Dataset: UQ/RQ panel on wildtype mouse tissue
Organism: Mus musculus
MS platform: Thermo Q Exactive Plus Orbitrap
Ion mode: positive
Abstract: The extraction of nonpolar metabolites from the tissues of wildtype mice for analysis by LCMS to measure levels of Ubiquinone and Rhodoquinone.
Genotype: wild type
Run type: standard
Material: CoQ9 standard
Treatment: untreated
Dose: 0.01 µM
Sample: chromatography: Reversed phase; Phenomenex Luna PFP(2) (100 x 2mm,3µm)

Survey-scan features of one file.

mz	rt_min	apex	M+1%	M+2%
829.6	7.92	1.2e4	-	-
771.6	7.92	9.8e3	-	-
657.5	7.95	1.5e4	-	-
632.6	7.95	1.4e4	-	-
642.5	7.97	1.8e4	-	-
773.6	7.97	1.5e4	-	-
845.6	7.97	9.6e3	-	-
772.6	7.97	8.9e3	-	-
668.6	7.98	4.0e4	-	-
628.5	7.98	2.2e4	-	-
656.5	7.98	1.2e4	-	-
888.7	8.00	1.3e4	-	-
696.6	8.01	3.1e4	-	-
877.7	8.01	1.3e4	-	-
662.7	8.01	1.3e4	-	-
771.6	8.01	1.0e4	-	-
757.6	8.01	9.4e3	-	-
956.7	8.01	9.1e3	-	-
973.7	8.01	8.6e3	-	-
634.5	8.01	3.8e4	-	-
613.6	8.01	2.9e4	-	-
638.6	8.01	2.8e4	-	-
899.7	8.01	2.4e4	53	-
677.5	8.01	2.1e4	-	-
605.4	8.01	2.0e4	-	-
659.5	8.01	1.4e4	-	-
646.8	8.01	1.4e4	36	-
661.5	8.01	1.3e4	-	-
641.6	8.01	1.1e4	-	-
735.5	8.01	1.2e4	-	-
730.7	8.01	1.1e4	-	-
729.4	8.01	1.0e4	-	-
970.7	8.01	9.1e3	-	-
782.7	8.01	8.7e3	-	-
668.6	8.01	3.7e4	-	-
857.7	8.02	2.2e4	-	-
641.5	8.02	1.9e4	-	-
629.5	8.02	1.9e4	-	-
697.6	8.02	1.5e4	65	-
657.5	8.02	1.5e4	-	-
631.6	8.02	1.3e4	-	-
682.8	8.02	1.1e4	-	-
628.5	8.02	2.2e4	-	-
843.7	8.02	1.7e4	-	-
757.6	8.02	1.1e4	-	-
847.6	8.02	1.1e4	-	-
627.5	8.02	9.7e3	-	-
743.5	8.02	8.6e3	-	-
906.8	8.02	1.0e4	-	-
661.5	8.03	1.2e4	-	-
696.6	8.03	3.2e4	-	-
659.5	8.03	1.0e4	-	-
860.7	8.03	9.0e3	-	-
714.7	8.03	1.1e4	-	-
698.8	8.04	1.4e4	-	-
662.7	8.04	1.4e4	-	-
850.7	8.04	9.9e3	-	-
678.7	8.04	8.9e3	-	-
817.5	8.04	8.8e3	-	-
610.6	8.04	2.5e4	44	-
815.6	8.04	1.4e4	-	-
771.6	8.04	1.1e4	-	-
661.5	8.04	1.3e4	-	-
840.7	8.04	1.1e4	-	-
714.7	8.04	1.0e4	-	-
807.6	8.04	9.2e3	80	-
696.6	8.04	2.8e4	59	-
659.5	8.04	1.1e4	-	-
959.7	8.04	1.1e4	-	-
857.7	8.05	2.1e4	-	-
639.6	8.05	1.2e4	-	-
629.5	8.05	1.8e4	-	-
646.8	8.05	1.4e4	-	-
770.6	8.05	1.1e4	-	-
610.6	8.06	2.2e4	-	-
638.6	8.06	2.4e4	-	-
833.6	8.06	9.1e3	-	-
906.8	8.06	8.5e3	-	-
696.6	8.06	3.0e4	-	-
717.6	8.06	1.3e4	-	-
641.6	8.07	1.2e4	-	-
829.6	8.07	1.1e4	-	-
613.6	8.07	2.7e4	-	-
657.5	8.07	1.6e4	-	-
662.7	8.07	1.4e4	-	-
777.6	8.07	1.2e4	-	-
714.7	8.07	1.1e4	50	-
618.6	8.07	9.5e3	-	-
643.5	8.07	9.5e3	-	-
757.6	8.07	1.2e4	-	-
628.5	8.07	2.2e4	-	-
687.5	8.07	1.1e4	-	-
668.6	8.08	4.2e4	-	-
821.6	8.08	1.2e4	-	-
780.6	8.08	8.4e3	-	-
610.6	8.08	2.8e4	45	-
696.6	8.08	2.6e4	-	-
803.6	8.08	9.2e3	-	-
628.5	8.08	2.1e4	-	-
657.5	8.08	1.6e4	-	-
